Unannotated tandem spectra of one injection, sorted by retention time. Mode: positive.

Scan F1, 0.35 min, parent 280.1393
55.0548[9.58]; 70.0655[9.12]; 84.0809[22.22]; 86.0964[16.75]; 100.0758[19.58]; 101.0598[31.20]; 112.0756[8.66]; 116.0705[9.81]; 118.0862[11.43]; 130.0499[14.37]
130.0865[21.79]; 134.0818[11.05]; 152.0709[13.28]; 156.1027[9.02]; 166.0526[20.28]; 174.1122[11.61]; 216.1232[22.31]; 234.1334[44.68]; 244.0814[12.03]; 244.1181[21.78]
262.1294[52.64]; 280.1414[100.00]

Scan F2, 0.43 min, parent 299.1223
55.0549[8.56]; 70.0654[14.94]; 83.0494[12.96]; 84.0810[16.86]; 87.0442[14.27]; 100.0758[7.48]; 101.0598[19.94]; 118.0863[16.75]; 126.0915[7.69]; 138.0904[9.54]
139.0392[13.21]; 152.0704[18.21]; 156.1021[12.96]; 164.0696[8.08]; 166.1226[9.33]; 199.0717[8.63]; 199.1079[12.11]; 213.0867[10.26]; 239.1388[10.08]; 253.1200[9.05]
281.1494[10.18]; 299.1242[100.00]

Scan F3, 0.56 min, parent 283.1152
55.0550[5.08]; 70.0654[6.07]; 72.0813[10.58]; 73.0799[5.65]; 101.0597[7.59]; 102.0646[7.07]; 182.1173[7.36]; 224.1668[6.55]; 265.1042[9.91]; 283.1160[100.00]

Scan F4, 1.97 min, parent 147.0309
97.0077[4.18]; 122.0193[4.97]; 124.0150[100.00]; 128.0493[10.34]; 142.0255[7.38]; 147.0309[3.05]

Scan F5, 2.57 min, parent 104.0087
58.0657[4.70]; 60.9869[12.29]; 78.9973[18.70]; 84.9599[3.07]; 97.0077[100.00]; 99.0034[8.40]

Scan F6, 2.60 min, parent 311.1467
59.9559[5.05]; 84.0810[9.30]; 91.8645[8.19]; 92.9979[6.06]; 107.0495[10.19]; 162.1120[7.96]; 311.1464[100.00]

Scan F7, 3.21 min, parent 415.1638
209.0482[3.63]; 227.0591[32.47]; 245.0698[100.00]; 246.0733[5.15]; 263.0804[44.14]; 415.1643[25.68]

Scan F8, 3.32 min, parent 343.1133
84.8731[5.86]; 201.9488[7.21]; 240.2574[6.09]; 260.0101[6.49]; 281.1234[9.35]; 311.9102[6.16]; 324.2152[8.92]; 325.1161[18.98]; 343.1159[100.00]

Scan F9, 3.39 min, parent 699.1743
85.0815[3.12]; 91.8645[6.77]; 115.8849[3.01]; 231.0340[3.16]; 249.0438[8.53]; 299.0959[4.57]; 317.1063[3.09]; 325.0750[41.31]; 343.0854[45.00]; 344.0912[5.88]
361.1744[8.76]; 369.0648[100.00]; 370.0691[11.90]; 387.0752[95.75]; 388.0800[10.83]; 548.0733[3.23]

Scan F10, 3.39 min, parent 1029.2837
128.1032[7.01]; 179.8780[7.03]; 293.1344[7.62]; 325.0742[34.99]; 343.0850[27.47]; 369.0646[100.00]; 370.0712[7.31]; 387.0749[72.46]; 388.0815[11.56]; 471.3796[9.48]

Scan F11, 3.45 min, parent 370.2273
93.0137[9.18]; 163.0404[10.61]; 370.2293[100.00]

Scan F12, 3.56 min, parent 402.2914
72.9227[10.13]; 94.9880[9.21]; 128.1530[10.33]; 266.2159[11.53]; 402.2906[100.00]

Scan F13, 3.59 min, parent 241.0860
56.9654[6.68]; 63.9970[3.10]; 119.0492[32.32]; 147.0442[83.50]; 167.0381[5.41]; 185.0489[21.23]; 195.0813[18.18]; 198.0668[4.10]; 199.0757[100.00]; 200.0793[6.77]
213.0904[35.82]; 241.0882[72.07]

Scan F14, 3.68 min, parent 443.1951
160.0969[4.79]; 223.0646[3.89]; 241.0747[31.57]; 259.0854[100.00]; 260.0884[6.21]; 277.0959[62.11]; 278.0992[4.32]; 443.1957[28.32]

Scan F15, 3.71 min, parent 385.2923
82.9550[2.72]; 135.9241[3.45]; 138.9349[3.09]; 385.2930[100.00]

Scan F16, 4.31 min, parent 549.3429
91.8663[4.64]; 139.9434[4.53]; 203.9140[4.70]; 222.7818[4.74]; 299.1749[36.52]; 300.1830[100.00]; 301.1883[8.19]; 354.3532[6.19]; 389.1941[5.67]; 425.2657[10.11]
549.3474[19.74]

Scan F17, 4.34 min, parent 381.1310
158.1545[0.54]; 381.1311[100.00]

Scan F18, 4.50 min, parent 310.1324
81.0702[3.70]; 95.0859[4.11]; 107.0858[3.41]; 213.0793[7.48]; 231.0892[4.37]; 239.0957[5.38]; 251.0963[11.81]; 269.1057[52.10]; 287.1165[100.00]; 288.1203[7.43]
305.1274[83.15]; 306.1312[4.86]

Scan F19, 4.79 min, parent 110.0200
67.0546[9.46]; 77.9990[13.78]; 81.0701[4.64]; 87.0041[100.00]; 88.0044[5.43]; 96.0092[5.68]; 105.0033[3.73]

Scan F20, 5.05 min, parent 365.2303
54.9888[4.83]; 79.9599[5.59]; 236.9341[6.36]; 365.2288[100.00]

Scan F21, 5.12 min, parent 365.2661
84.8953[0.89]; 91.8661[1.50]; 194.1660[1.04]; 365.2671[100.00]

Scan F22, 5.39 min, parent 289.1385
50.9632[4.44]; 90.9767[95.46]; 95.0856[7.37]; 147.9683[5.70]; 220.9347[13.34]; 289.1390[100.00]

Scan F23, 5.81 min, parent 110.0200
67.0546[3.02]; 72.9374[4.32]; 77.9990[15.10]; 87.0041[100.00]; 88.0044[4.25]; 96.0093[7.51]

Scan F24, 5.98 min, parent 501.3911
53.0518[3.96]; 91.8653[11.16]; 95.1017[4.19]; 217.2199[3.95]; 295.2647[3.87]; 299.9741[3.99]; 399.8876[4.08]; 501.3919[100.00]

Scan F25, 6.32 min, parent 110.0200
67.0546[4.64]; 72.9373[4.65]; 77.9989[14.77]; 87.0041[100.00]; 88.0042[5.94]; 96.0093[9.29]; 97.0094[3.25]

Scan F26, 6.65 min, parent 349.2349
222.1326[5.82]; 305.0505[6.40]; 349.2354[100.00]

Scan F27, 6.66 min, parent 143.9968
56.9653[14.61]; 61.0074[4.10]; 62.9294[7.37]; 70.0128[20.09]; 79.0181[100.00]; 81.0148[3.04]; 84.9598[71.19]; 88.0232[38.04]; 97.0074[5.87]; 102.9700[12.95]
120.0235[3.49]; 120.9646[3.23]; 121.9662[31.88]; 122.0193[64.99]

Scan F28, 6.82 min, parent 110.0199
67.0546[4.39]; 72.9375[4.41]; 77.9989[16.21]; 87.0042[100.00]; 88.0043[10.03]; 96.0094[8.08]; 97.0095[4.61]

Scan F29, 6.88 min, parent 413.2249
62.0616[4.87]; 91.8670[7.03]; 184.8954[6.30]; 299.6837[5.94]; 345.1975[8.47]; 345.2378[100.00]; 346.2399[13.18]

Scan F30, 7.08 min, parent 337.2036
64.9778[29.05]; 190.9855[8.95]; 200.9522[7.90]; 226.9397[8.54]; 239.7917[8.75]; 337.2046[100.00]

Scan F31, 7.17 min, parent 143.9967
56.9653[11.80]; 62.9295[6.36]; 70.0130[25.71]; 79.0181[100.00]; 84.9598[59.38]; 88.0233[31.01]; 97.0074[3.60]; 102.9700[6.58]; 103.9556[5.63]; 116.9719[3.49]
120.9650[4.37]; 121.9662[46.12]; 122.0192[25.61]

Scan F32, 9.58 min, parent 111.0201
51.0349[32.27]; 55.0547[42.63]; 69.0452[100.00]; 70.0402[57.41]; 83.0605[35.28]; 87.0040[96.39]; 88.0042[56.54]; 93.0700[73.42]; 97.9142[43.27]

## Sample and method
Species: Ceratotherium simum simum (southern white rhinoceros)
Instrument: Q Exactive
Preparation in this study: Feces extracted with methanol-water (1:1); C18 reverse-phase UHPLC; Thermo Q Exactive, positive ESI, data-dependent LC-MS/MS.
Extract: methanol-water (1:1)
Method: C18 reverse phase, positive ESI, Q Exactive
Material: feces
Setting: zoo
Sex: female
Health: healthy
Latitude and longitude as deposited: 32.88 N, 117.23 W
Dataset: SD Zoo - Rhino fecal samples 2019
Repository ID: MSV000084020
